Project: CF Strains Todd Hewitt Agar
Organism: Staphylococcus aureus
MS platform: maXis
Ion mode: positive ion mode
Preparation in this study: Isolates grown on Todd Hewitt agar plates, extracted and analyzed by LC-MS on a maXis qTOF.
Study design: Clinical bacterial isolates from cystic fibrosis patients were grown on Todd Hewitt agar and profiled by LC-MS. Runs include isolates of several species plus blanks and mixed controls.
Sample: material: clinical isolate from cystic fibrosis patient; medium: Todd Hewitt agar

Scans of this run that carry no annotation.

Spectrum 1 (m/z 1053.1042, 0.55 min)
924.0419   42
923.9905   92
923.0110   231
922.0096   999
920.3402   67
892.4658   61
722.6530   74
503.5486   69
421.4803   67
316.1360   47
204.0632   104
188.0619   108
132.1008   56

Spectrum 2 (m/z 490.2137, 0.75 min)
357.2025   87
339.1900   79
295.0132   85
294.1533   80
284.1163   87
274.1404   108
261.0882   87
255.0907   90
245.0739   93
242.1103   156
229.1252   164
228.1333   103
227.0617   86
217.1142   89
217.0816   781
216.0981   86
204.1130   80
203.1026   999
201.1270   79
200.1696   131
189.0876   190
188.0647   95
185.1157   87
182.0425   103
171.0738   240
170.1131   79
167.0417   78
146.1039   83
141.1048   86
134.0671   83
129.1008   128
129.0626   84
127.0490   145
103.0593   95
102.8576   89
86.0957   90

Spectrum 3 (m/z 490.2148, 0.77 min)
448.2446   71
409.1647   113
297.0551   83
288.1188   83
274.1356   106
272.0876   73
270.1091   86
260.1255   71
244.0926   91
242.1154   115
235.1124   83
229.0904   70
228.1015   75
227.0879   71
218.0815   78
217.1151   127
217.0801   679
204.1057   163
203.1026   999
194.0879   70
189.0851   205
183.1492   82
183.0497   70
173.0530   110
171.0748   194
169.0977   105
156.0795   69
153.0643   127
146.0655   70
141.1024   212
133.0598   124
129.1015   119
129.0665   255
127.0826   75
116.0689   75
108.0794   84

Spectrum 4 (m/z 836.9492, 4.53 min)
836.9496   115
834.4536   88
833.4344   90
825.9608   134
727.4507   116
726.4230   429
725.4180   999
708.4136   187
707.4181   124
699.3161   86
626.3499   175
618.3117   85
584.3292   116
583.3200   168
531.2292   116
527.2813   150
525.3052   91
474.2737   142
473.2752   155
472.2358   100
453.2394   103
440.2517   108
395.2578   100
393.1581   87
345.1840   215
344.1801   635
341.1925   102
331.1631   193
263.1388   124
245.1095   174
244.1290   131
230.1117   228
229.1526   227
212.1039   121
197.1271   93
136.0727   90

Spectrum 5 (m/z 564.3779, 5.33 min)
564.3754   999
562.7338   313
543.2316   260
540.6954   278
522.1863   361
506.0859   307
499.2978   254
491.0302   278
473.2714   284
473.0024   302
471.2821   278
456.3155   296
440.7511   372
424.6822   343
410.4245   372
395.4807   367
369.9375   266
350.8918   325
350.0842   396
336.9897   355
326.1487   313
314.1657   355
312.1886   278
297.2609   307
282.1309   390
280.0978   313
259.1422   331
226.1513   266
223.0024   254
212.1132   414
187.0602   296
175.0305   313
148.9920   260
140.0645   402
95.0850   349
86.0930   272

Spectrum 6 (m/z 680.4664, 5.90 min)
680.4686   999
677.5710   170
666.9943   153
610.8549   132
608.8323   182
592.3079   167
589.1094   182
581.0025   129
555.2655   182
537.0500   141
530.5281   176
510.1234   129
507.1196   132
505.1786   185
503.0273   194
498.7029   179
468.9308   194
437.2567   135
422.9471   150
406.0706   135
377.9256   170
371.0473   141
340.1759   227
339.1976   156
327.2004   173
319.1181   132
317.1786   176
294.0377   188
284.0542   141
256.1684   144
253.0092   182
220.0998   203
152.9169   179
143.0945   176
132.0014   141
113.1324   141

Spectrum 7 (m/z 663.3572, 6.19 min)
663.3505   999
621.1617   100
607.3714   100
595.2336   100
569.2746   98
528.1816   96
505.2589   121
500.9071   96
492.9924   136
488.2984   94
477.9299   127
458.1349   134
441.0726   111
439.2022   134
438.2010   296
437.6724   108
437.1952   609
413.2081   111
413.1556   113
409.0202   119
393.2502   117
392.1826   102
386.1199   125
366.0630   115
360.1839   94
285.0703   100
254.1424   94
249.1096   98
236.9468   106
225.2196   100
209.1154   127
162.0541   123
154.1608   96
151.0055   129
135.0819   161
120.0802   104

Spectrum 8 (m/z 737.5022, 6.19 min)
737.5009   999
734.4742   71
697.0568   86
678.4249   69
664.0248   66
644.0657   69
627.0467   65
606.1570   89
603.0677   71
591.7950   73
568.2173   84
520.3890   74
516.1485   79
511.1071   63
489.1971   77
483.3559   103
459.9450   89
439.1917   108
438.1904   87
437.1901   350
429.7155   90
412.4689   92
383.2736   102
371.2234   63
336.0526   129
321.1099   102
317.2812   124
261.1187   100
247.0775   94
229.1537   82
223.0470   160
185.9959   107
175.1357   86
151.0079   92
119.1020   92
86.0930   94

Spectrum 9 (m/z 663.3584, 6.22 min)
663.3617   999
627.2964   87
599.0087   95
580.2893   103
553.1320   93
552.8702   97
552.7814   111
543.7096   141
539.4164   97
533.8672   101
530.1166   89
525.4720   111
523.4752   111
475.1054   95
462.4003   87
452.1682   103
438.1846   107
437.1912   179
426.2163   105
367.2245   111
360.1843   107
344.1697   117
342.0524   95
327.1839   97
301.2745   103
300.9158   115
299.2491   111
209.1189   109
191.0868   95
174.7836   89
155.0781   85
135.0810   218
135.0012   97
131.0030   125
127.8774   111
127.0851   123

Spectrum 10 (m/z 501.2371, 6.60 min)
410.1814   180
409.1909   450
407.1650   138
405.2939   127
383.1531   140
375.1290   154
368.9442   127
353.1636   516
353.0643   129
342.8173   134
339.1435   127
337.9467   107
337.1322   122
336.1506   240
335.1524   999
324.1487   138
323.1599   118
318.1472   105
318.0112   134
317.1401   647
308.8573   116
289.1089   127
279.0940   102
278.0389   145
231.1050   125
222.9758   158
221.1451   116
216.0691   131
189.0120   127
188.9191   102
164.1155   118
156.1517   113
136.0750   109
131.0052   111
118.8613   113
109.0676   118

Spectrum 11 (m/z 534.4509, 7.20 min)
531.3343   98
477.2620   90
474.2847   169
446.1095   96
444.9766   107
442.0585   111
422.1421   100
420.1920   105
386.9134   125
382.2392   107
365.1357   100
365.0179   119
362.1579   100
345.2213   113
340.0073   92
331.0533   136
312.1606   153
301.8024   88
300.1608   100
299.0803   98
293.1672   217
291.2287   98
243.2905   226
242.2836   999
234.1399   105
227.0551   100
223.0945   96
219.0494   130
215.1117   96
198.9565   121
191.1003   92
190.9520   98
182.1580   111
176.0314   117
135.0034   134
133.0656   121

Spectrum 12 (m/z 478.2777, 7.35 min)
478.2759   999
476.2974   135
434.6584   111
423.2067   100
422.2113   104
415.3326   75
390.1855   66
368.2115   126
367.1328   89
365.1092   126
363.1896   113
361.1581   75
347.2262   75
344.7783   71
322.0975   89
313.2117   237
312.9495   124
301.1984   135
300.9328   89
299.2076   109
296.0079   97
295.1910   109
291.2797   77
279.2036   91
275.0340   137
251.0536   122
223.1140   93
222.1385   142
222.1175   115
216.9613   80
202.0982   117
189.9698   115
175.1437   75
149.1231   135
135.1143   73
132.9876   124

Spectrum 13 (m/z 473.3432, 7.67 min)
473.3448   999
469.0406   165
434.1443   80
430.3008   110
417.2061   113
405.2336   82
377.9564   80
368.3524   84
363.1735   97
339.0218   80
331.1797   108
319.2565   110
312.2799   90
307.0710   119
301.1292   79
281.1767   91
281.1367   99
271.1540   101
238.0496   91
227.1988   130
223.1033   121
191.9558   80
181.9031   95
177.0138   113
175.0331   91
173.1315   82
167.0186   113
165.0897   90
159.1142   79
147.0812   121
142.9898   101
135.0010   135
133.1068   104
128.9518   121
96.0839   152
95.0811   91

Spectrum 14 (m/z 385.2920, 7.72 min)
385.2930   999
383.3051   55
383.2739   70
383.2183   29
349.2852   79
348.2977   60
328.0847   53
327.0723   64
326.3429   56
325.3453   82
325.3166   29
325.2162   71
325.0012   30
324.3298   176
324.2311   50
323.7695   47
303.1614   40
265.1710   85
258.1610   48
257.1048   48
248.1005   70
242.1033   67
229.0968   64
217.1635   70
202.1039   34
193.9442   79
176.0710   53
171.0793   65
169.9993   73
160.8594   28
160.8317   56
153.1064   76
123.1163   58
107.0446   30
57.0096   53

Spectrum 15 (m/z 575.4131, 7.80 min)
575.4117   999
573.3540   110
516.3340   88
515.4129   95
513.3307   99
503.2504   141
501.7308   115
491.3607   90
486.0083   112
461.2244   104
442.7946   90
441.1689   88
328.0797   117
322.3045   90
317.2035   139
308.9832   90
298.2318   146
297.2336   88
296.9904   97
274.0459   115
273.3420   115
272.1831   161
260.0489   117
257.1175   117
245.0414   128
242.2889   128
241.0867   117
231.1383   99
225.0974   121
210.0685   95
150.0568   146
140.0669   106
138.1280   106
135.0196   137
128.0640   104
86.1004   143

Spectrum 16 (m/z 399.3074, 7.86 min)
399.3073   999
396.0661   48
379.3317   80
367.9482   96
367.8110   56
361.2335   109
353.0699   48
323.2687   72
306.9005   91
296.2884   69
234.8736   74
211.1156   82
211.0347   66
204.9142   54
169.1863   77
109.0997   109
91.0560   86
86.0967   83

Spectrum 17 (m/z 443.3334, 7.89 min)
443.3341   999
440.6849   60
401.1746   56
399.2220   68
395.2243   50
368.3529   52
341.3350   49
338.2211   80
317.2037   60
279.1507   61
269.9576   48
258.0365   59
250.0238   61
227.1392   70
226.1439   146
223.0532   63
209.1226   75
208.1374   60
203.1142   81
202.9640   79
199.1278   112
183.1307   81
182.1260   82
181.1198   97
176.0644   53
163.1062   103
151.1107   69
151.0716   70
149.0625   48
142.9449   53
139.0736   60
138.0556   79
128.0618   68
123.0789   62
93.0741   61
85.0779   110

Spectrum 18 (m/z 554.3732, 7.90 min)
554.3712   999
552.3368   122
529.3521   116
518.2785   118
498.3482   124
481.4964   113
440.9270   109
414.9845   111
391.2585   109
377.2524   168
376.2482   260
373.2451   118
371.2851   111
331.2019   109
330.1102   111
322.2690   126
309.2455   102
293.1115   109
291.2152   113
291.1069   116
290.2064   345
290.1377   166
288.1602   111
278.1552   109
251.0962   131
243.2865   126
231.2019   120
215.1382   105
186.1255   131
176.0632   286
165.0950   142
142.0573   135
134.0881   113
118.0911   124
118.0717   102
117.0930   229

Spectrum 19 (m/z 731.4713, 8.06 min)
692.0438   106
687.4421   130
671.4432   104
657.9742   140
652.8493   109
633.4603   116
619.0040   104
567.9242   113
566.8871   140
557.3947   140
446.2316   121
421.1097   106
415.1950   106
414.2234   125
413.2813   142
380.2327   169
379.2604   162
378.2338   326
377.2284   999
371.1663   154
358.7595   104
324.8364   118
323.9985   109
320.9570   109
313.9265   123
313.3808   164
311.2904   109
306.8728   157
297.1447   142
277.1349   145
267.0032   164
243.1314   133
218.1578   111
176.0869   111
164.9290   109
111.9010   154

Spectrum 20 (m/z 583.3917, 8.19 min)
583.3912   999
581.3647   145
559.6968   170
525.2531   140
521.3151   142
506.3995   127
506.3254   120
505.3354   130
503.3041   162
447.2955   182
437.3651   120
436.9536   125
429.2807   150
425.7115   187
390.2878   145
390.2563   185
389.2551   160
388.1856   127
379.2160   167
354.2321   122
331.2054   240
312.3294   125
305.2348   132
289.1869   137
244.1616   167
233.1742   150
229.0968   160
215.1399   152
212.1366   155
186.1241   307
183.1387   162
175.1309   122
157.1047   292
117.0898   245
95.9516   177
52.9510   152

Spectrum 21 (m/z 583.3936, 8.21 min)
583.3942   999
581.6360   155
581.3315   171
578.4139   149
549.3890   161
505.3492   238
467.2157   180
466.8913   146
463.3372   149
452.3333   137
447.2858   149
435.2726   152
415.3209   216
397.2347   140
396.2764   168
393.2115   137
379.2103   134
371.1666   143
368.2349   137
359.2155   155
356.1776   137
314.1999   180
313.1960   299
299.2698   146
253.1866   158
234.1677   143
215.1494   216
206.1342   168
196.8622   134
186.1264   250
176.1357   225
175.1360   161
132.1112   250
125.0941   171
123.1164   165
117.0909   134

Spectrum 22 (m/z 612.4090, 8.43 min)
612.4066   999
592.0523   117
564.3770   92
503.3268   155
493.2687   108
477.1617   94
447.2866   138
446.2842   95
443.9462   85
437.1575   88
432.2088   90
429.3042   101
392.2975   108
389.2487   161
380.2291   99
331.2394   102
314.2685   108
309.2177   86
291.2122   92
285.1355   131
283.1106   83
281.1306   95
275.0904   106
273.1747   88
256.1656   125
249.1508   99
242.8465   102
233.1740   171
219.8583   125
191.0704   95
186.1299   102
175.1309   189
157.1198   189
157.1023   134
117.0888   196
96.9004   113

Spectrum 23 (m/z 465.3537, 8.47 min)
465.3565   999
463.3754   47
463.3284   36
463.2599   42
462.3276   40
458.8803   56
444.1094   28
412.3685   56
371.6606   34
368.3495   195
354.2442   33
354.1768   33
353.2280   82
351.7045   51
332.2265   46
331.2019   46
311.2906   128
311.0941   39
309.0672   46
307.2665   56
305.1689   51
294.1300   49
281.1938   75
281.1704   45
254.1395   49
235.1298   47
197.0909   72
186.9489   80
184.9619   38
176.0632   64
173.0062   38
128.9588   64
128.1001   37
103.0555   60
97.9835   67

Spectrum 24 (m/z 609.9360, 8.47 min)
609.9371   329
608.3741   413
607.3885   324
526.3929   335
517.6632   296
506.3409   324
505.4204   402
504.3126   346
503.3374   301
447.2986   419
445.2328   312
413.0833   346
390.2543   290
389.2502   636
375.2295   301
354.2800   441
353.2646   318
313.2436   296
313.1944   290
309.2280   396
244.1585   296
233.1794   949
204.1467   324
186.1235   675
185.8687   290
177.1358   301
177.1172   402
176.0632   318
166.0876   301
157.1028   999
137.1043   430
118.0997   469
117.0887   352
108.0879   396
99.0800   340
86.0931   363

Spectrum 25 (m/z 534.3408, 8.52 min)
534.3376   999
484.5811   91
479.2527   81
441.2223   88
433.1516   75
423.2214   156
422.2116   378
419.2232   89
405.8869   79
403.1744   76
386.2611   91
380.6788   75
376.8795   84
373.0455   70
366.1457   104
363.1696   120
362.2511   76
362.1565   141
357.9167   66
347.1414   68
307.1111   140
252.0775   73
251.0402   92
249.1069   79
243.8419   68
236.1247   71
223.1097   84
222.1050   91
211.8618   102
207.1401   79
203.1086   68
197.1356   71
176.0659   84
134.9990   112
120.0042   73
114.1009   81

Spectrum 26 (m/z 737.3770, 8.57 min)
737.3760   65
735.5268   92
735.4461   130
734.3463   59
733.5493   64
700.2161   58
681.4731   68
681.4250   102
680.4202   253
679.5710   85
679.4196   999
679.0892   53
637.4197   53
636.4163   61
634.9177   88
623.7171   58
621.5990   74
587.8035   53
545.9790   66
534.9568   71
524.4430   74
520.2585   63
494.2874   64
464.1207   69
448.1953   58
415.2116   74
371.2624   58
345.2034   58
323.1883   68
316.1462   70
281.1407   59
272.1572   59
219.1250   60
161.0790   88
135.0036   55
95.0852   52

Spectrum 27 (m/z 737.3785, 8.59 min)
735.4765   63
735.4382   64
719.3612   77
681.4228   144
680.4189   442
679.5340   81
679.4180   999
673.1807   55
638.8809   63
629.7637   72
624.8146   67
593.5624   73
565.5252   59
559.3962   57
526.8721   57
513.1548   75
510.3083   59
509.4419   67
485.9431   64
475.2400   81
465.3548   56
460.2443   59
451.2347   67
450.2935   59
421.2487   60
401.0354   59
377.3081   55
371.1666   57
344.8119   57
331.1587   64
313.3106   85
262.9455   63
202.0984   59
169.0831   73
147.0815   59
124.1088   93

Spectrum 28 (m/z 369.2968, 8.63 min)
369.2973   999
326.3250   82
325.3273   102
324.3243   354
308.3267   78
298.1496   73
295.2868   82
268.2650   89
260.1259   107
255.2943   67
254.2757   58
238.2125   151
226.1366   87
214.1246   122
187.1283   134
183.1845   118
183.0258   140
176.0632   109
166.1567   91
142.1616   134
124.9384   118
119.0934   116
114.0902   149
95.0812   160
93.0721   202

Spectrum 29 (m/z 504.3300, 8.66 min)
504.3289   999
502.3011   92
501.3793   141
501.3259   118
465.3407   106
459.3957   106
448.2602   100
437.2986   112
393.1994   108
392.1992   204
388.7498   96
388.2404   96
377.2847   104
352.7939   114
346.2417   100
336.2789   123
276.1198   94
267.1397   106
253.1422   116
249.1475   106
236.1381   133
223.1422   100
218.1489   114
217.0786   96
208.1350   255
197.0816   200
190.1645   100
181.1250   121
179.0661   135
172.0766   112
169.1011   100
165.0873   147
163.1138   114
138.0883   92
131.0827   123
124.9317   104

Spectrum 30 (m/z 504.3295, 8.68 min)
504.3298   999
501.3383   121
465.2473   153
444.3750   143
444.3146   162
393.2014   154
392.2018   240
391.2152   119
388.2326   97
335.1497   89
311.1677   134
306.2081   93
300.9916   117
287.9104   113
283.1305   110
273.1385   112
269.1482   95
253.1454   119
237.1295   115
236.1643   136
236.1259   419
233.1374   112
214.0723   97
208.1308   113
203.0915   91
197.0788   141
185.8849   121
182.1232   91
181.0797   91
176.0632   110
164.0341   125
140.0646   100
138.9001   102
136.0774   138
109.1009   138
106.0413   123

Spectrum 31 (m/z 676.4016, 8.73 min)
676.4031   630
674.4498   128
660.9915   125
651.5497   139
646.2681   146
638.3235   135
637.3066   187
618.3861   135
616.3859   208
606.3780   132
583.0317   123
538.4898   221
537.4861   999
453.2722   123
421.2567   189
419.1620   130
394.0830   121
385.8743   123
369.2081   125
354.2629   160
327.2091   123
326.9250   130
307.1768   160
306.1748   137
305.2175   196
293.1728   132
261.1754   123
260.1919   153
260.1667   233
228.9554   157
217.0200   135
139.0267   162
132.1066   132
119.0782   123
97.1082   119
87.0419   141

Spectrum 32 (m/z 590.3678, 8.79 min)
590.3669   999
588.3491   118
535.3207   87
532.3495   75
531.3528   181
530.3484   571
528.3259   111
525.5367   74
501.8701   86
478.2380   116
474.2812   120
470.3210   107
418.2240   187
416.2046   81
414.2600   84
358.2080   217
353.2839   72
309.2181   74
280.1522   131
275.1277   73
262.1448   218
234.1483   158
234.0159   81
218.1474   109
217.1295   79
216.1385   362
204.1869   72
190.1606   73
184.8919   80
164.9268   80
154.8037   77
142.0766   72
135.0777   100
131.1353   85
105.0734   84
105.0347   75

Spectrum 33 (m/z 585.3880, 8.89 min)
585.3876   346
528.3284   186
526.3745   140
468.3009   133
458.2459   119
448.3295   115
441.3235   121
423.2649   121
422.2630   156
421.2576   999
411.4969   140
402.2542   127
326.2208   184
318.1851   115
309.1250   119
296.1439   182
293.1761   125
284.2622   139
281.1404   150
278.1363   192
271.1761   162
266.8960   121
260.2124   117
250.1777   152
250.1369   119
249.1067   139
245.0259   140
242.1312   148
221.1481   119
218.1195   115
216.1364   111
189.1133   152
188.1440   115
186.1262   115
154.9667   146
111.0426   142

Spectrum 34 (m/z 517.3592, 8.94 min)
517.3608   999
515.3922   362
515.3546   249
496.3837   128
462.3101   132
459.3101   126
457.3311   147
405.2343   276
404.2049   130
358.1420   121
355.2885   124
344.1760   230
304.1519   312
303.1640   241
279.1537   130
275.7102   119
272.2584   126
261.1067   163
250.1398   174
248.1318   249
247.1038   124
246.1535   136
231.0838   130
230.2173   155
230.1117   140
220.1263   155
220.0880   165
218.1429   184
205.1232   306
202.1228   186
181.9461   132
164.1129   147
163.1111   226
149.0595   220
132.0768   119
113.9776   142

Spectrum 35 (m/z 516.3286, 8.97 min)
516.3275   999
490.4229   218
460.1202   233
456.3881   240
456.3062   537
443.2274   383
405.2373   259
404.1984   323
344.1821   300
304.1833   214
303.1753   312
292.1966   270
279.1626   218
275.1703   349
267.1396   349
266.1675   237
266.1371   229
264.1587   278
261.1047   229
248.1277   522
237.1084   218
230.1179   225
221.1452   225
220.1319   293
211.0638   282
209.1193   229
203.1291   214
203.0999   259
202.1204   297
201.8751   293
174.1271   229
149.0572   511
138.0579   233
137.1322   263
89.0620   252
81.0793   270

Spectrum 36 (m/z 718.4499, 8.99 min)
718.4520   999
716.6971   66
716.4385   98
660.5005   81
659.4332   62
658.4246   151
607.3326   78
606.3287   97
603.3715   69
598.4019   110
579.5123   115
577.5184   95
577.4002   70
550.3301   69
546.3038   152
495.2613   61
493.4033   61
486.3090   64
465.2428   75
423.2253   62
405.2060   63
368.2802   68
367.2871   221
354.1729   60
319.9178   62
298.1426   67
290.1341   62
251.1817   69
226.1545   66
226.0708   61
195.0001   205
193.0482   83
184.8834   61
122.0994   66
108.0135   61
95.0851   80

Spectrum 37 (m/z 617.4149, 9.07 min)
617.4169   999
573.3637   117
557.3870   241
535.4066   182
524.0283   124
506.2950   131
505.2920   201
447.7152   152
446.2568   187
423.3114   152
377.1534   112
364.1793   124
360.1767   112
357.2475   145
352.2303   215
347.1560   129
338.2430   119
334.1388   145
328.1555   122
314.1414   124
313.1521   199
312.1468   138
310.1516   117
277.1051   143
266.2339   112
264.1524   136
261.8666   136
260.1227   133
251.1404   152
244.1647   154
213.1164   143
203.1085   168
199.0352   187
184.8919   131
176.0711   119
57.0276   122

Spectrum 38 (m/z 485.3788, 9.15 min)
485.3786   999
483.3772   118
483.2817   93
482.3378   128
481.3476   93
479.7134   65
458.3775   63
447.3448   91
426.1830   112
400.7124   93
395.2278   135
377.1840   116
361.0409   112
346.8409   88
333.1581   88
327.3310   100
313.2011   86
294.1808   53
294.1297   77
286.8150   70
285.2785   116
279.1604   63
266.1494   86
261.7088   93
249.1254   53
243.1901   74
242.8523   135
222.1958   125
190.1342   70
185.8902   109
184.8833   81
171.1181   116
150.0324   125
129.0512   125
102.0930   65
97.0666   116

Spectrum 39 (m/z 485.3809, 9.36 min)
485.3806   999
483.3831   53
483.3437   89
483.0815   51
481.5055   46
477.7049   56
467.3640   102
460.4961   78
460.3737   77
459.3578   51
447.3414   90
423.3363   80
416.3588   75
402.2308   39
381.9756   48
376.1738   78
347.2415   70
329.1721   60
270.1637   104
264.1332   66
261.2560   53
257.1051   41
235.1117   56
206.1571   75
203.1058   49
195.1006   70
184.8863   102
175.0335   87
149.1525   78
137.1300   95
135.1261   65
135.0822   73
92.0528   95

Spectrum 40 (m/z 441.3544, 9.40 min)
441.3550   999
439.4956   58
439.3746   64
439.3279   82
399.2140   83
383.3247   52
357.1987   52
357.0108   49
355.3076   44
339.3005   46
327.8567   44
311.3150   41
310.3057   33
307.1550   35
285.2519   62
284.1919   58
283.0001   53
256.3118   31
247.8439   56
230.1059   75
227.1093   75
225.8767   40
208.1426   75
205.0424   51
203.1255   51
186.9082   74
185.8931   56
184.8916   95
165.0516   43
162.9133   75
145.0991   46
131.0895   53
128.1113   68
125.0206   49
84.0852   88
82.9443   79
